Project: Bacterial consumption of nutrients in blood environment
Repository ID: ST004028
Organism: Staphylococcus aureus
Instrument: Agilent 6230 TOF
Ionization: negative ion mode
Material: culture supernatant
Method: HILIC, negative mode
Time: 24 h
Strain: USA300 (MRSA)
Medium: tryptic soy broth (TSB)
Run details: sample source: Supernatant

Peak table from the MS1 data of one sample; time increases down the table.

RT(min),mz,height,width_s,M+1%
9.49,620.217,3.9e4,9,30
9.49,531.195,3.6e4,5,27
9.49,884.399,3.5e4,10,40
9.49,417.122,2.9e4,7,24
9.49,569.232,2.1e4,7,-
9.49,333.079,1.8e4,13,26
9.49,328.089,1.6e4,8,21
9.49,366.127,1.3e4,6,25
9.49,584.302,1.3e4,11,40
9.49,651.223,1.3e4,10,-
9.49,642.202,1.1e4,8,-
9.49,571.237,1.0e4,7,37
9.49,297.089,8.6e3,7,-
9.49,448.170,8.3e3,9,40
9.49,704.305,7.2e3,9,-
9.49,525.179,7.1e3,9,-
9.49,928.363,6.7e3,14,49
9.49,719.209,6.0e3,13,49
9.49,365.021,5.5e3,7,-
9.49,84.008,5.2e3,82,-
9.51,635.247,3.6e4,10,32
9.51,851.362,1.1e4,10,67
9.51,654.287,7.2e3,8,-
9.51,543.235,6.7e3,7,-
9.51,879.366,6.3e3,7,-
9.51,570.245,5.7e3,4,-
9.51,460.202,5.2e3,14,-
9.52,824.382,1.3e4,8,44
9.52,906.382,1.3e4,13,49
9.52,703.234,7.7e3,13,-
9.52,873.346,7.6e3,9,63
9.52,585.226,6.6e3,8,-
9.52,693.208,5.8e3,12,-
9.54,522.231,2.4e4,8,32
9.54,563.229,6.4e3,9,-
9.56,976.546,9.0e3,15,62
9.56,546.261,6.0e3,14,-
9.57,370.122,4.2e4,11,-
9.57,499.245,8.7e3,8,-
9.59,494.228,4.3e4,10,25
